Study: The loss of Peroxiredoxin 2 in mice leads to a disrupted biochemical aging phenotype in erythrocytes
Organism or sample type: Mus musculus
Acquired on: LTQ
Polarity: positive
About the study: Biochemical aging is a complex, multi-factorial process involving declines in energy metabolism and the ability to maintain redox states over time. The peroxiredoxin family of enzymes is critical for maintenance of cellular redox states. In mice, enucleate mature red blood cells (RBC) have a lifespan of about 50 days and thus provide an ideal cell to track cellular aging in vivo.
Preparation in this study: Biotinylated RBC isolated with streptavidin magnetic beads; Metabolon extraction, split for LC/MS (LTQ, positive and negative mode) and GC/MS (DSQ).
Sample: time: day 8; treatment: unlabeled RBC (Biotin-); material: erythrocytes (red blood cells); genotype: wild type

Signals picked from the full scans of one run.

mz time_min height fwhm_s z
437.2 5.10 7.2e5 2 1
431.4 5.10 5.6e5 2 -
474.1 5.10 3.3e5 2 1
850.9 5.10 2.1e5 1 1
446.2 5.10 1.0e5 2 -
813.4 5.10 1.4e5 2 1
239.2 5.10 1.1e5 3 -
217.1 5.10 1.0e5 3 -
400.4 5.11 3.1e6 2 1
426.4 5.12 1.6e6 2 1
417.2 5.12 3.6e5 2 -
416.0 5.12 2.5e5 3 -
422.3 5.12 9.3e4 2 -
165.0 5.12 9.2e4 24 -
394.5 5.13 1.3e5 9 -
826.3 5.13 1.1e5 3 1
454.0 5.13 9.7e4 6 1
806.0 5.13 9.5e4 2 1
810.2 5.13 8.4e4 2 -
262.0 5.14 3.3e6 1 1
245.1 5.14 1.4e6 1 -
267.2 5.14 9.3e5 1 1
510.9 5.14 2.5e5 2 1
810.8 5.14 1.1e5 3 1
419.1 5.14 3.1e5 6 -
684.8 5.14 1.4e5 1 -
362.2 5.15 1.8e5 2 1
261.3 5.15 1.4e5 2 -
367.3 5.15 8.9e4 2 -
244.2 5.15 8.6e4 3 -
428.4 5.16 1.2e6 2 1
542.4 5.16 1.2e5 2 1
700.7 5.16 9.1e4 2 1
246.0 5.16 4.6e6 2 1
277.9 5.16 2.6e6 2 1
229.2 5.16 1.7e6 2 1
283.2 5.16 1.5e6 2 1
277.2 5.16 9.8e5 2 -
228.4 5.16 4.9e5 1 -
762.3 5.16 4.2e5 1 1
251.2 5.16 4.2e5 2 1
260.1 5.16 9.3e4 2 -
794.3 5.17 9.9e4 4 1
732.3 5.18 1.7e5 2 1
354.2 5.18 1.4e7 2 1
359.3 5.18 7.2e6 2 1
336.8 5.18 1.1e6 2 1
336.1 5.18 1.2e5 2 -
389.3 5.19 2.3e5 2 1
776.7 5.19 1.1e5 2 -
324.3 5.19 2.5e7 2 1
647.1 5.19 2.3e6 1 1
646.0 5.19 4.3e5 1 -
668.3 5.19 3.3e5 2 -
384.2 5.19 1.8e5 3 -
340.8 5.19 1.4e5 2 -
991.7 5.19 1.2e5 1 -
346.3 5.20 2.3e6 2 1
746.3 5.20 1.9e6 2 1
669.3 5.20 1.5e6 2 1
777.9 5.20 3.9e5 2 1
377.7 5.20 2.6e5 2 1
377.1 5.20 2.6e5 3 -
383.0 5.20 2.5e5 2 -
376.4 5.20 1.4e5 3 -
768.5 5.20 9.6e4 2 1
321.4 5.20 9.2e4 2 -
322.4 5.21 1.8e5 2 -
790.6 5.21 8.9e4 3 1
382.3 5.21 8.4e4 2 -
276.0 5.21 9.3e4 2 -
375.3 5.22 3.1e5 2 -
760.5 5.22 1.9e5 3 1
826.7 5.22 8.5e4 2 1
426.2 5.23 5.0e5 2 1
760.2 5.23 2.0e5 3 1
810.9 5.23 1.6e5 2 -
431.3 5.23 1.4e5 2 -
278.1 5.23 1.4e5 2 -
805.4 5.23 1.0e5 2 -
425.3 5.23 9.5e4 3 -
806.5 5.23 9.4e4 3 -
660.3 5.23 1.1e5 2 1
260.1 5.24 3.3e5 2 1
243.2 5.24 1.5e5 2 -
297.3 5.24 1.5e5 2 1
367.3 5.24 1.4e5 2 -
292.0 5.24 1.2e5 2 -
358.1 5.24 9.1e4 2 -
362.1 5.24 8.7e4 2 -
774.4 5.25 4.5e5 2 1
546.3 5.25 9.8e4 2 1
258.1 5.25 9.6e4 2 -
445.3 5.26 1.3e5 9 1
440.0 5.26 1.1e5 8 -
439.2 5.27 1.0e5 4 -
272.1 5.27 8.4e4 2 -
423.1 5.27 3.0e5 4 1
322.3 5.27 2.7e5 2 -
335.2 5.27 2.1e5 2 -
336.4 5.27 9.3e4 3 -
482.0 5.27 8.5e4 4 -
329.9 5.28 7.5e5 2 -
313.0 5.28 2.2e5 2 1
863.0 5.28 2.0e5 3 1
372.0 5.28 1.4e5 2 1
857.5 5.28 1.3e5 4 -
477.9 5.29 2.5e5 5 1
853.5 5.29 2.2e5 3 1
290.0 5.29 1.8e5 2 -
418.5 5.29 1.7e5 7 -
434.3 5.29 1.5e5 2 -
856.4 5.29 8.6e4 3 -
419.1 5.29 1.1e6 5 1
279.0 5.29 8.8e5 2 1
859.0 5.29 4.4e5 4 1
435.7 5.29 3.3e5 5 1
441.3 5.29 3.2e5 5 1
301.2 5.29 2.4e5 2 -
337.9 5.29 1.9e5 1 -
718.4 5.29 1.2e5 2 -
719.3 5.29 1.2e5 3 -
713.6 5.29 1.1e5 2 -
295.3 5.29 1.0e5 2 -
434.9 5.30 2.3e5 5 -
858.2 5.30 1.4e5 2 -
376.2 5.30 1.0e5 2 -
257.2 5.31 2.8e5 2 -
399.2 5.31 2.0e5 2 -
306.1 5.31 1.3e5 2 -
273.3 5.31 1.3e5 4 -
386.2 5.31 1.2e5 3 -
256.4 5.31 9.8e4 2 -
305.3 5.31 8.9e4 3 -
852.6 5.31 8.8e4 5 -
829.5 5.31 8.6e4 6 -
274.1 5.31 5.1e5 2 1
311.3 5.31 2.1e5 2 1
200.2 5.32 1.1e5 2 -
394.5 5.33 1.6e5 11 -
417.4 5.34 2.7e5 2 -
375.4 5.34 2.0e5 2 -
826.7 5.34 1.8e5 2 1
433.4 5.34 1.1e5 5 -
824.0 5.34 9.8e4 2 -
824.8 5.34 8.3e4 3 -
405.3 5.35 2.6e5 2 1
411.3 5.35 1.2e5 9 -
756.5 5.35 1.1e5 6 -
381.3 5.35 1.0e5 4 -
400.1 5.35 7.1e5 2 1
290.1 5.35 1.9e5 1 -
383.3 5.35 1.0e5 3 -
410.3 5.35 9.1e4 3 -
396.2 5.36 6.9e5 3 1
411.0 5.37 9.2e4 3 -
768.4 5.37 8.8e4 9 1
550.7 5.37 1.8e5 1 1
804.5 5.37 1.5e5 5 -
380.1 5.37 1.5e5 2 -
344.1 5.37 1.4e5 3 -
302.1 5.37 1.3e5 2 -
130.2 5.37 1.2e5 26 -
288.1 5.37 1.0e5 2 -
382.2 5.37 9.5e4 5 -
520.2 5.38 4.7e5 2 1
304.1 5.38 1.9e5 2 1
782.5 5.39 3.8e5 5 1
414.2 5.39 1.1e5 2 -
214.3 5.40 3.5e5 2 1
805.5 5.40 1.1e5 5 -
348.1 5.40 1.1e5 2 -
472.1 5.41 6.8e5 1 1
380.2 5.41 2.5e5 1 1
488.7 5.41 1.8e5 3 -
477.5 5.41 1.5e5 2 -
430.4 5.41 1.3e5 7 -
534.3 5.41 8.9e4 2 1
525.5 5.42 2.0e5 3 -
526.2 5.43 1.6e6 2 1
548.3 5.43 2.5e5 2 1
489.1 5.43 1.1e5 7 1
475.4 5.43 1.1e5 2 -
566.3 5.43 8.3e4 3 1
502.2 5.44 3.6e6 2 1
524.3 5.44 5.0e5 2 -
544.3 5.44 3.1e5 2 1
470.2 5.44 2.8e5 2 1
450.1 5.44 1.1e5 2 -
438.3 5.44 9.7e4 2 -
520.3 5.44 4.4e5 2 1
811.4 5.44 2.6e5 7 -
542.3 5.44 1.2e5 2 1
810.4 5.44 9.8e4 7 -
456.2 5.44 9.3e4 3 -
426.1 5.45 4.4e5 3 1
478.2 5.45 2.2e5 2 1
431.4 5.45 1.4e5 3 -
814.6 5.46 1.4e5 2 -
722.4 5.46 1.3e5 3 -
